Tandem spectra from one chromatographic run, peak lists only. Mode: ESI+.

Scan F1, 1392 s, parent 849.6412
Mass         Relative
=========================
90.976       2.3
226.951      2.8
847.537      2.6
847.627      48.6
848.040      4.5
849.641      100.0

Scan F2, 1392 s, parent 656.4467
Mass         Relative
=========================
307.264      1.5
308.269      0.5
309.280      2.1
310.283      0.6
654.432      0.9
654.497      0.8
654.932      0.7
656.446      100.0

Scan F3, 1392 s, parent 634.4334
Mass         Relative
=========================
90.977       0.9
226.952      2.1
307.263      1.0
309.279      1.5
632.423      0.8
632.450      0.8
632.921      1.0
634.433      100.0

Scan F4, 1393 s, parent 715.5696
Mass         Relative
=========================
611.914      1.7
612.921      1.6
678.961      5.4
679.464      2.5
713.551      1.6
715.569      100.0

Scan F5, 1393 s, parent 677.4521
Mass         Relative
=========================
307.264      2.1
309.279      5.6
310.282      1.1
323.257      1.4
611.414      1.3
612.419      1.4
642.435      1.6
643.439      3.5
643.939      1.8
677.452      100.0

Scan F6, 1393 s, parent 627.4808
Mass         Relative
=========================
625.439      13.7
625.500      2.9
625.940      12.1
627.480      100.0

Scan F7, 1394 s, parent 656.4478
Mass         Relative
=========================
307.265      2.0
308.267      0.7
309.280      1.8
654.432      0.7
654.459      0.6
654.499      0.8
654.935      0.7
656.446      100.0

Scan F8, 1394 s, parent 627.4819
Mass         Relative
=========================
625.439      16.5
625.501      2.4
625.941      17.5
627.481      100.0

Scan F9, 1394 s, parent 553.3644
Mass         Relative
=========================
339.327      2.2
553.364      100.0

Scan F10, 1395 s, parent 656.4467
Mass         Relative
=========================
307.264      1.7
309.279      2.4
310.283      0.7
654.432      1.0
654.460      0.5
654.935      0.6
656.446      100.0

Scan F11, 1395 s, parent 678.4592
Mass         Relative
=========================
307.264      1.7
308.267      0.8
309.279      2.5
310.283      0.7
611.414      0.5
612.421      0.6
643.441      0.6
676.447      0.9
676.945      0.9
678.460      100.0

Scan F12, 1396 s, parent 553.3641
Mass         Relative
=========================
339.326      2.1
553.363      100.0

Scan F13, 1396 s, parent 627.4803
Mass         Relative
=========================
625.439      22.3
625.501      2.7
625.941      25.0
627.480      100.0

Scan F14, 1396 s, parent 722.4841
Mass         Relative
=========================
307.263      2.9
309.278      3.3
655.441      5.7
655.944      2.9
656.446      10.2
656.949      7.0
689.456      2.3
720.478      3.2
720.972      2.6
722.485      100.0

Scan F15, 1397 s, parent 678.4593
Mass         Relative
=========================
307.263      2.4
308.267      0.8
309.279      3.0
310.283      0.9
611.416      0.6
676.444      0.8
676.945      0.8
678.460      100.0

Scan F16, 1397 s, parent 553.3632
Mass         Relative
=========================
339.326      2.7
553.363      100.0

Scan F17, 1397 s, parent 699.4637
Mass         Relative
=========================
226.953      1.6
307.264      2.7
309.279      5.8
323.259      2.1
634.434      2.9
665.452      2.2
665.954      2.1
697.449      1.5
697.522      11.5
699.465      100.0

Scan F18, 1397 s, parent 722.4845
Mass         Relative
=========================
307.263      2.4
309.279      2.2
655.438      2.6
656.445      8.8
656.949      4.8
657.451      2.9
687.461      2.7
720.479      3.6
720.973      3.1
722.484      100.0

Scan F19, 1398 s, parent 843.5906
Mass         Relative
=========================
843.591      100.0

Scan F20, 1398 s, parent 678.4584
Mass         Relative
=========================
307.264      2.5
308.267      0.7
309.279      3.3
310.283      0.8
676.475      0.5
676.945      0.6
678.460      100.0

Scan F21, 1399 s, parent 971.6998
Mass         Relative
=========================
90.976       0.7
226.952      0.7
309.279      1.5
689.445      1.1
971.701      100.0

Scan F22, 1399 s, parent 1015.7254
Mass         Relative
=========================
226.953      1.0
309.278      1.2
323.257      1.1
733.468      1.7
805.493      0.7
815.546      0.9
945.683      0.8
1015.725     100.0

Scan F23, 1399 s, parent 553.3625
Mass         Relative
=========================
339.325      2.2
553.364      100.0

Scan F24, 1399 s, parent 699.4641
Mass         Relative
=========================
226.952      2.4
307.264      3.8
309.279      7.8
310.283      1.9
323.259      2.9
633.425      2.2
665.453      1.9
665.956      1.7
697.523      10.2
699.466      100.0

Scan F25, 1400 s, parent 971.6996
Mass         Relative
=========================
309.279      0.7
689.443      0.7
771.523      0.6
971.700      100.0

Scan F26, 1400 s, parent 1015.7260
Mass         Relative
=========================
227.201      0.7
309.279      0.9
733.471      1.6
734.474      0.6
805.492      0.7
815.548      1.0
1015.726     100.0

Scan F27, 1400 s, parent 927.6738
Mass         Relative
=========================
645.417      0.7
927.673      100.0

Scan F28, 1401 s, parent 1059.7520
Mass         Relative
=========================
309.279      1.0
577.321      0.6
777.498      2.2
778.501      1.0
849.518      0.9
859.575      1.8
860.577      0.9
989.712      0.8
990.712      0.6
1059.753     100.0

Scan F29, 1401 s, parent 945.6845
Mass         Relative
=========================
689.447      1.0
809.667      1.6
810.666      1.0
943.647      9.6
945.685      100.0

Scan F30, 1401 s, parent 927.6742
Mass         Relative
=========================
645.420      0.6
927.675      100.0

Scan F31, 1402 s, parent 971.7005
Mass         Relative
=========================
309.281      0.6
689.444      1.2
771.523      0.6
971.700      100.0

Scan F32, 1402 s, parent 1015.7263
Mass         Relative
=========================
227.201      0.5
309.279      0.6
733.469      1.3
734.473      0.8
805.490      0.6
815.549      1.0
1015.725     100.0

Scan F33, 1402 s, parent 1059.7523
Mass         Relative
=========================
227.202      0.6
309.280      0.8
577.318      0.6
777.496      3.0
778.498      1.4
849.519      0.8
859.577      2.6
860.577      1.2
863.531      0.7
1059.752     100.0

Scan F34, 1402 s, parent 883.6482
Mass         Relative
=========================
601.392      0.5
883.647      100.0

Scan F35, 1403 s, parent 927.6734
Mass         Relative
=========================
645.419      0.8
717.439      0.5
927.674      100.0

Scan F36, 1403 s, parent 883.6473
Mass         Relative
=========================
883.648      100.0

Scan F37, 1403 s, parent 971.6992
Mass         Relative
=========================
689.444      1.0
761.466      0.6
771.524      0.6
971.700      100.0

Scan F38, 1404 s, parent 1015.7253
Mass         Relative
=========================
733.472      1.3
805.491      0.7
815.551      1.1
816.550      0.7
1015.727     100.0

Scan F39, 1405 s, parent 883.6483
Mass         Relative
=========================
883.648      100.0

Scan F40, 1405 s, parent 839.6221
Mass         Relative
=========================
839.622      100.0

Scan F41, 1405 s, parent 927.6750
Mass         Relative
=========================
645.418      0.6
927.673      100.0

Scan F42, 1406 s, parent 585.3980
Mass         Relative
=========================
227.201      1.1
309.280      0.7
553.364      0.6
583.484      0.6
585.397      100.0

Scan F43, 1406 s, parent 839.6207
Mass         Relative
=========================
839.621      100.0

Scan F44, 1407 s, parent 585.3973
Mass         Relative
=========================
227.201      1.2
309.280      0.8
583.490      0.7
585.398      100.0

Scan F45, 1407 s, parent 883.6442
Mass         Relative
=========================
883.648      100.0

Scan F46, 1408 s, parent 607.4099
Mass         Relative
=========================
227.201      2.0
309.278      1.6
575.376      0.9
575.878      0.7
605.422      2.0
607.410      100.0

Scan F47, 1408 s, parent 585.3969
Mass         Relative
=========================
227.201      1.1
309.280      1.0
583.488      0.5
585.396      100.0

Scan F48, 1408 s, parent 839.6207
Mass         Relative
=========================
226.951      0.8
839.621      100.0

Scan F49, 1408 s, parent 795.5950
Mass         Relative
=========================
795.522      0.9
795.594      100.0

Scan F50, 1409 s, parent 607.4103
Mass         Relative
=========================
227.200      3.1
228.204      0.6
309.279      2.0
310.283      0.5
575.378      0.8
575.880      0.5
605.423      1.5
607.410      100.0

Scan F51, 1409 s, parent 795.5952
Mass         Relative
=========================
226.950      0.7
795.594      100.0

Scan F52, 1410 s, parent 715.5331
Mass         Relative
=========================
309.279      0.9
678.963      1.3
713.489      2.4
713.992      2.2
715.532      100.0

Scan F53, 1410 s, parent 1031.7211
Mass         Relative
=========================
525.375      13.1
773.500      17.1
801.532      12.2
873.591      100.0
874.592      51.7
875.596      13.4
889.584      93.4
890.589      47.6
891.592      16.2
1031.716     27.8

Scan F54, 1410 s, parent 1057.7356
Mass         Relative
=========================
271.152      13.7
329.158      12.1
799.517      16.0
899.605      100.0
900.608      49.6
901.610      14.6
915.600      80.6
916.603      40.4
917.609      13.4
1057.735     26.9

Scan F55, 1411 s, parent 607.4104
Mass         Relative
=========================
227.202      2.9
228.204      0.8
309.280      1.7
575.376      0.7
575.877      0.9
605.422      2.0
607.410      100.0

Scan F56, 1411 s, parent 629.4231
Mass         Relative
=========================
227.201      2.5
309.280      1.9
594.402      0.8
594.906      0.6
627.428      0.6
627.518      1.4
629.423      100.0

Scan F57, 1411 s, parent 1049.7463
Mass         Relative
=========================
199.133      1.7
309.279      3.2
769.506      2.4
770.510      1.1
841.528      0.8
1047.726     1.8
1049.746     100.0

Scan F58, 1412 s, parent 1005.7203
Mass         Relative
=========================
199.133      1.5
309.280      2.2
725.479      1.1
726.484      0.8
797.504      0.7
1003.706     1.5
1005.719     100.0

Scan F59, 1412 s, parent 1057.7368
Mass         Relative
=========================
271.151      13.0
329.158      11.9
799.515      15.2
899.605      100.0
900.608      53.1
901.610      14.6
915.600      86.4
916.604      51.9
917.605      12.0
1057.735     35.6

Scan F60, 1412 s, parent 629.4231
Mass         Relative
=========================
227.200      3.1
228.205      0.8
309.279      2.4
310.282      0.7
549.351      1.0
557.344      0.5
627.513      0.8
629.423      100.0

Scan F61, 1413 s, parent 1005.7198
Mass         Relative
=========================
199.132      1.0
309.279      1.9
725.479      1.3
726.483      0.6
797.503      0.6
1003.706     1.1
1005.720     100.0

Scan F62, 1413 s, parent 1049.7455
Mass         Relative
=========================
199.133      1.5
309.279      2.3
769.508      2.5
770.510      1.7
841.529      0.8
1047.736     1.1
1049.745     100.0

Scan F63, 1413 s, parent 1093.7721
Mass         Relative
=========================
199.133      1.4
309.278      2.1
813.530      4.1
814.533      2.3
885.555      1.1
1091.763     0.9
1093.771     100.0

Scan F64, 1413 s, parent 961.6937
Mass         Relative
=========================
199.133      0.7
309.279      1.5
959.680      0.8
961.693      100.0

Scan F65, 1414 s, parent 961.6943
Mass         Relative
=========================
199.134      0.6
309.279      1.3
681.454      0.9
959.675      0.8
961.695      100.0

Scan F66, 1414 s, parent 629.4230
Mass         Relative
=========================
227.201      3.4
228.205      0.5
309.279      2.0
499.306      0.6
549.351      2.4
549.853      1.1
557.348      1.8
557.850      0.8
627.518      1.7
629.424      100.0

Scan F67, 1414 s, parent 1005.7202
Mass         Relative
=========================
309.278      1.1
725.480      1.1
797.504      0.6
1003.708     0.6
1005.721     100.0

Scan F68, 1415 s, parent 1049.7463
Mass         Relative
=========================
199.133      1.3
215.129      0.9
309.279      2.8
769.507      1.4
770.510      0.9
841.520      0.7
855.544      0.6
889.566      0.6
1047.731     0.7
1049.747     100.0

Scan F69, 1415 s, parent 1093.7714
Mass         Relative
=========================
309.279      3.0
813.534      4.8
814.539      2.1
815.544      1.0
885.555      1.1
1025.747     0.9
1091.750     1.0
1093.773     100.0

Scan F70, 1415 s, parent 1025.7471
Mass         Relative
=========================
199.133      2.4
215.128      1.1
283.264      5.3
284.268      1.0
727.495      1.4
743.489      0.9
1023.731     11.5
1025.747     100.0

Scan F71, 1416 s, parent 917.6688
Mass         Relative
=========================
917.670      100.0

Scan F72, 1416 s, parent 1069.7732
Mass         Relative
=========================
199.133      1.1
215.129      1.0
283.264      4.8
284.266      1.0
771.524      2.5
772.527      1.1
787.517      2.4
788.523      0.9
1067.758     10.5
1069.775     100.0

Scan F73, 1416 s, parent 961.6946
Mass         Relative
=========================
199.133      0.7
309.278      1.0
959.632      0.8
961.696      100.0

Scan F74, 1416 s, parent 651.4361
Mass         Relative
=========================
227.201      2.4
309.280      2.6
521.321      1.5
571.364      7.8
571.866      4.4
572.367      2.0
579.362      5.3
579.862      3.1
649.452      2.7
651.437      100.0

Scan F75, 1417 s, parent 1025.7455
Mass         Relative
=========================
199.133      1.6
215.128      0.6
283.263      3.3
284.266      0.5
727.494      1.0
743.490      1.3
744.494      0.6
1023.729     10.4
1025.745     100.0

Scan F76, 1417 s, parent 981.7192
Mass         Relative
=========================
199.134      1.2
215.128      0.6
283.264      3.3
284.268      0.7
309.279      0.5
979.705      12.3
981.721      100.0

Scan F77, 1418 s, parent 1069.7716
Mass         Relative
=========================
199.134      1.1
283.264      2.5
489.266      0.7
771.521      2.4
772.527      1.0
787.520      2.1
788.522      1.0
859.536      0.8
1067.756     7.7
1069.773     100.0

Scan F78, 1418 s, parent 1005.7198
Mass         Relative
=========================
199.133      0.7
309.278      1.4
727.494      0.5
1005.720     100.0

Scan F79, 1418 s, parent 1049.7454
Mass         Relative
=========================
199.132      0.6
309.279      1.2
767.490      1.2
768.491      0.5
771.523      1.5
772.525      0.7
839.511      0.5
981.719      0.7
1049.746     100.0

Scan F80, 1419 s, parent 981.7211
Mass         Relative
=========================
199.133      0.9
283.263      1.8
284.266      0.6
683.472      0.5
979.705      11.3
981.720      100.0

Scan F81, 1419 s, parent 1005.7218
Mass         Relative
=========================
199.134      0.6
309.279      1.1
1005.719     100.0

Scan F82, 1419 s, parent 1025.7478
Mass         Relative
=========================
199.133      0.6
283.262      1.4
727.498      1.3
728.501      0.7
743.491      1.2
744.493      0.7
815.510      0.5
1023.730     11.2
1025.746     100.0

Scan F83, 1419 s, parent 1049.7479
Mass         Relative
=========================
309.279      0.9
767.490      1.2
768.491      0.5
771.520      1.0
772.519      0.6
981.716      0.6
1049.746     100.0

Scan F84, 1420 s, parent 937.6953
Mass         Relative
=========================
199.133      0.7
283.263      1.1
935.679      12.8
937.694      100.0

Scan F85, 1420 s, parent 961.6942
Mass         Relative
=========================
309.279      0.5
961.695      100.0

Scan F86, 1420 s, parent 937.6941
Mass         Relative
=========================
199.133      0.8
283.265      1.3
935.679      14.7
937.695      100.0

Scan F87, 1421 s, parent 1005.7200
Mass         Relative
=========================
309.281      0.8
727.495      0.6
1005.721     100.0

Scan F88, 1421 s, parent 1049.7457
Mass         Relative
=========================
309.279      0.6
767.490      1.4
771.525      1.5
772.526      0.7
1049.748     100.0

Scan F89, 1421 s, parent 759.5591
Mass         Relative
=========================
226.952      1.0
757.521      0.8
759.560      100.0

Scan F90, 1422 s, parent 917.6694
Mass         Relative
=========================
309.279      0.6
917.669      100.0

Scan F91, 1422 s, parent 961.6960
Mass         Relative
=========================
309.278      0.6
961.694      100.0

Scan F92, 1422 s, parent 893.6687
Mass         Relative
=========================
891.566      0.9
891.653      16.7
892.125      1.5
893.668      100.0

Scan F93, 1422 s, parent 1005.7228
Mass         Relative
=========================
723.465      0.6
1005.721     100.0

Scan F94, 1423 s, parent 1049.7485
Mass         Relative
=========================
309.280      0.5
767.493      1.4
768.496      0.5
771.521      0.9
772.522      0.7
1047.729     0.8
1049.748     100.0

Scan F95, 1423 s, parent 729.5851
Mass         Relative
=========================
686.440      1.5
728.006      0.8
729.584      100.0

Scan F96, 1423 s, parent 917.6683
Mass         Relative
=========================
917.669      100.0

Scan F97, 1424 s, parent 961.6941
Mass         Relative
=========================
683.470      0.5
961.696      100.0

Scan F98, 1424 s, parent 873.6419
Mass         Relative
=========================
90.977       0.9
226.952      1.1
309.279      0.9
809.666      1.7
873.641      100.0

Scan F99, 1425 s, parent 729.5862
Mass         Relative
=========================
685.437      0.7
686.438      7.8
687.441      2.1
729.585      100.0

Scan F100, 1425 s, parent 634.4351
Mass         Relative
=========================
226.951      2.0
508.309      1.0
558.356      5.9
558.860      3.1
566.355      6.3
566.857      3.3
602.410      2.4
602.911      1.9
632.449      8.7
634.435      100.0

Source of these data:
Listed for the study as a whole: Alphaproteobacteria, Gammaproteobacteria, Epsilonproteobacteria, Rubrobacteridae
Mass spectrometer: maXis
Study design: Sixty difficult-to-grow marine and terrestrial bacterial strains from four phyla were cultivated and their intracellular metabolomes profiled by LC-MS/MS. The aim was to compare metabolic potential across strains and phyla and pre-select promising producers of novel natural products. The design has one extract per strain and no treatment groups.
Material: bacterial cells
Method: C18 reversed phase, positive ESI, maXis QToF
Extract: acetone extract of biomass
Dataset: A metabolomics toolbox to assess and compare the metabolic potential of unexplored recalcitrant bacteria
MassIVE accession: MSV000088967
